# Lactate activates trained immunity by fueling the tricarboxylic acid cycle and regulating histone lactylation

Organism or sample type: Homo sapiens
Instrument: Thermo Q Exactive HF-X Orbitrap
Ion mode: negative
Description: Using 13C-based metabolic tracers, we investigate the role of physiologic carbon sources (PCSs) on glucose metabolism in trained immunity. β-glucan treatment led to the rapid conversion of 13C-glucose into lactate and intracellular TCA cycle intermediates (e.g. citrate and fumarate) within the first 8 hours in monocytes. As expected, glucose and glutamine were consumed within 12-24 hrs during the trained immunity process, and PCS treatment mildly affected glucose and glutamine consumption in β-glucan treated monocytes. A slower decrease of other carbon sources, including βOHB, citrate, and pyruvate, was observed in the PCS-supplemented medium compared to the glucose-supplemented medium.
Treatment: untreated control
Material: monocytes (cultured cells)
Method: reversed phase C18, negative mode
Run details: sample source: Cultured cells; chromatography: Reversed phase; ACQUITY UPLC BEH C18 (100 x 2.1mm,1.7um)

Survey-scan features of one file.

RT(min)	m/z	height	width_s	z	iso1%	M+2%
5.13	159.103	9.4e4	2	-	-	-
5.13	140.987	1.8e4	4	-	-	-
5.13	130.063	5.6e3	39	-	-	-
5.14	87.009	2.3e4	5	-	-	-
5.14	147.030	9.3e3	3	-	-	-
5.14	132.031	9.0e3	26	-	-	-
5.14	141.869	7.9e3	136	-	-	-
5.16	129.020	1.5e4	18	-	-	-
5.17	134.048	2.1e4	11	-	-	-
5.18	88.041	6.2e4	6	-	-	-
5.18	96.970	4.1e4	7	-	-	-
5.18	126.004	1.0e4	10	-	-	-
5.19	78.959	1.0e4	51	-	-	-
5.20	110.976	3.9e4	7	-	-	-
5.20	108.997	3.0e4	5	-	-	-
5.20	158.847	5.9e3	45	-	-	-
5.20	122.025	5.0e4	6	-	-	-
5.20	94.981	4.1e4	2	-	-	-
5.20	116.072	3.3e4	2	-	-	-
5.20	151.062	6.6e3	14	-	-	-
5.21	75.009	9.9e4	2	-	-	-
5.23	157.087	1.4e4	4	-	-	-
5.23	119.035	3.6e4	6	-	-	-
5.23	140.987	1.6e4	10	-	-	-
5.24	112.052	1.1e5	3	-	-	-
5.24	124.041	4.9e4	3	1	5	-
5.24	138.988	4.3e4	7	-	-	-
5.24	110.976	3.6e4	3	-	-	-
5.24	101.025	3.5e4	8	-	-	-
5.24	116.072	3.3e4	2	-	-	-
5.24	96.960	2.9e4	3	-	-	-
5.24	153.004	9.5e3	47	-	-	-
5.24	96.970	3.9e4	4	-	-	-
5.24	94.981	3.7e4	3	-	-	-
5.25	116.072	3.4e4	1	-	-	-
5.25	136.041	7.1e3	273	-	-	-
5.26	124.041	4.4e4	3	-	-	-
5.27	101.025	3.4e4	2	-	-	-
5.27	105.020	1.7e4	129	-	-	-
5.27	159.030	4.7e3	20	-	-	-
5.29	75.009	1.1e5	2	-	-	-
5.29	146.939	1.3e5	10	-	-	-
5.29	146.966	6.3e4	41	-	-	-
5.29	88.041	6.1e4	4	-	-	-
5.29	102.957	4.1e4	7	-	-	-
5.29	133.015	2.4e4	1	-	-	-
5.29	103.040	1.7e4	42	-	-	-
5.29	116.072	3.4e4	4	-	-	-
5.30	110.976	4.1e4	4	-	-	-
5.30	96.960	2.7e4	7	-	-	-
5.30	119.947	2.1e4	16	-	-	-
5.31	75.009	1.0e5	3	-	-	-
5.31	96.970	3.5e4	3	-	-	-
5.32	127.015	3.4e4	11	-	-	-
5.32	88.041	5.3e4	2	-	-	-
5.32	116.072	3.3e4	2	-	-	-
5.32	134.048	2.3e4	14	-	-	-
5.34	102.957	4.0e4	2	-	-	-
5.34	76.970	1.2e4	15	-	-	-
5.35	138.020	2.2e4	5	1	7	-
5.35	147.030	1.0e4	13	-	-	-
5.35	88.041	5.2e4	2	-	-	-
5.35	138.988	4.1e4	4	-	-	-
5.36	135.032	4.8e3	5	-	-	-
5.36	112.052	1.2e5	4	-	-	-
5.36	75.009	1.1e5	2	-	-	-
5.36	111.020	5.9e4	20	-	-	-
5.36	116.072	3.5e4	2	-	-	-
5.36	104.954	1.7e4	27	-	-	-
5.36	118.041	9.6e3	30	-	-	-
5.37	102.957	4.4e4	2	-	-	-
5.37	110.976	3.8e4	2	-	-	-
5.37	151.062	5.2e3	2	-	-	-
5.37	124.041	4.4e4	3	-	-	-
5.38	145.051	1.6e4	31	-	-	-
5.39	147.030	9.7e3	5	-	-	-
5.40	138.988	4.0e4	3	-	-	-
5.40	140.987	1.5e4	4	-	-	-
5.41	146.939	1.2e5	4	-	-	-
5.41	88.041	5.3e4	2	-	-	-
5.41	96.970	3.0e4	2	-	-	-
5.41	125.098	1.1e4	3	-	-	-
5.41	135.032	5.7e3	5	-	-	-
5.43	122.025	5.3e4	14	-	-	-
5.43	94.981	4.1e4	11	-	-	-
5.43	126.031	2.8e4	2	-	-	-
5.43	129.020	1.5e4	8	-	-	-
5.43	98.025	6.4e3	48	-	-	-
5.43	101.981	5.6e3	24	-	-	-
5.43	78.959	7.7e3	31	-	-	-
5.44	96.970	3.3e4	5	-	-	-
5.45	71.014	1.1e4	4	-	-	-
5.46	91.004	4.8e3	4	-	-	-
5.47	146.939	1.2e5	2	-	-	-
5.47	112.052	1.2e5	6	-	-	-
5.47	88.041	5.3e4	4	-	-	-
5.47	130.088	4.3e4	2	-	-	-
5.47	119.035	3.4e4	4	-	-	-
5.47	126.031	3.0e4	4	-	-	-
5.47	84.991	2.0e4	17	-	-	-
5.48	146.966	7.7e4	8	-	-	-
5.48	122.025	5.1e4	4	-	-	-
5.48	102.957	5.0e4	2	-	-	-
5.48	127.015	3.4e4	7	-	-	-
5.48	96.960	3.0e4	7	-	-	-
5.48	135.032	5.5e3	4	-	-	-
5.48	151.041	3.1e4	4	1	8	-
5.49	116.072	3.5e4	7	-	-	-
5.49	71.014	9.8e3	3	-	-	-
5.49	151.062	6.7e3	7	-	-	-
5.49	127.113	4.7e3	3	-	-	-
5.50	102.957	5.1e4	6	-	-	-
5.50	124.041	4.7e4	5	-	-	-
5.50	110.976	4.0e4	8	-	-	-
5.50	94.981	3.3e4	1	-	-	-
5.50	119.947	2.8e4	10	-	-	-
5.50	87.009	2.5e4	18	-	-	-
5.50	159.103	1.8e4	4	-	-	-
5.50	140.987	1.5e4	3	-	-	-
5.50	112.052	1.2e5	2	-	-	-
5.50	88.041	5.3e4	3	-	-	-
5.50	130.088	3.8e4	2	-	-	-
5.50	138.988	3.6e4	2	-	-	-
5.51	111.020	6.1e4	7	-	-	-
5.51	119.035	3.3e4	2	-	-	-
5.51	116.036	2.9e4	7	-	-	-
5.51	71.014	1.1e4	2	-	-	-
5.51	133.015	1.2e4	8	-	-	-
5.52	108.997	3.5e4	17	-	-	-
5.52	94.981	3.8e4	2	-	-	-
5.53	75.009	1.0e5	2	-	-	-
5.53	138.988	4.1e4	2	-	-	-
5.53	116.036	2.5e4	2	-	-	-
5.53	129.020	1.5e4	5	-	-	-
5.54	101.025	3.6e4	4	-	-	-
5.54	85.030	7.5e3	43	-	-	-
5.55	71.014	1.0e4	3	-	-	-
5.55	102.056	9.5e3	59	-	-	-
5.55	151.062	5.4e3	2	-	-	-
5.56	75.009	1.0e5	4	-	-	-
5.56	119.035	3.4e4	5	-	-	-
5.56	145.051	1.3e4	1	-	-	-
5.56	122.025	5.2e4	3	-	-	-
5.56	88.041	5.1e4	2	-	-	-
5.56	126.031	3.1e4	11	-	-	-
5.56	84.991	2.0e4	3	-	-	-
5.57	138.988	4.4e4	4	-	-	-
5.57	129.976	3.8e4	32	-	-	-
5.57	124.008	3.8e4	2	-	-	-
5.57	134.048	2.2e4	9	-	-	-
5.57	140.987	1.5e4	9	-	-	-
5.57	135.032	7.4e3	5	-	-	-
5.57	91.004	4.9e3	6	-	-	-
5.57	124.041	4.2e4	2	-	-	-
5.58	115.077	5.0e4	2	1	7	-
5.58	108.997	3.3e4	4	-	-	-
5.59	146.939	1.1e5	10	-	-	-
5.59	124.041	4.2e4	2	-	-	-
5.59	87.009	2.2e4	1	-	-	-
5.59	71.014	1.2e4	1	-	-	-
5.59	141.093	8.7e3	3	-	-	-
5.59	151.062	6.9e3	4	-	-	-
5.60	146.966	8.2e4	3	-	-	-
5.60	116.072	3.3e4	4	-	-	-
5.60	142.051	2.4e4	64	-	-	-
5.61	111.020	5.6e4	10	-	-	-
5.61	110.976	4.0e4	3	-	-	-
5.61	135.032	7.0e3	13	-	-	-
5.61	124.041	4.6e4	1	-	-	-
5.61	124.008	3.7e4	1	1	3	-
5.61	149.061	2.4e4	3	1	10	-
5.61	129.020	1.5e4	9	-	-	-
5.61	71.014	1.1e4	6	-	-	-
5.61	115.004	5.7e3	10	-	-	-
5.63	96.970	2.8e4	2	-	-	-
5.63	116.036	2.8e4	16	-	-	-
5.64	112.052	1.2e5	9	-	-	-
5.64	88.041	5.0e4	1	-	-	-
5.64	124.041	4.4e4	2	-	-	-
5.64	101.025	3.4e4	4	-	-	-
5.64	124.008	3.3e4	2	-	-	-
5.64	151.027	2.9e4	4	1	7	-
5.64	145.051	1.3e4	3	-	-	-
5.64	127.113	1.3e4	3	1	9	-
5.64	102.056	8.4e3	3	-	-	-
5.64	151.062	5.4e3	3	-	-	-
5.64	73.030	4.9e3	35	-	-	-
5.65	75.009	1.1e5	4	-	-	-
5.65	110.976	4.0e4	3	-	-	-
5.65	94.981	3.3e4	2	-	-	-
5.65	132.982	5.1e3	38	-	-	-
5.65	124.041	4.4e4	3	-	-	-
5.67	151.027	2.8e4	3	-	-	-
5.67	104.954	1.8e4	19	-	-	-
5.68	133.015	1.2e4	13	-	-	-
5.68	88.041	5.3e4	1	-	-	-
5.68	140.987	1.4e4	2	-	-	-
5.68	91.004	5.4e3	5	-	-	-
5.69	108.997	3.7e4	5	-	-	-
5.69	96.970	2.9e4	11	-	-	-
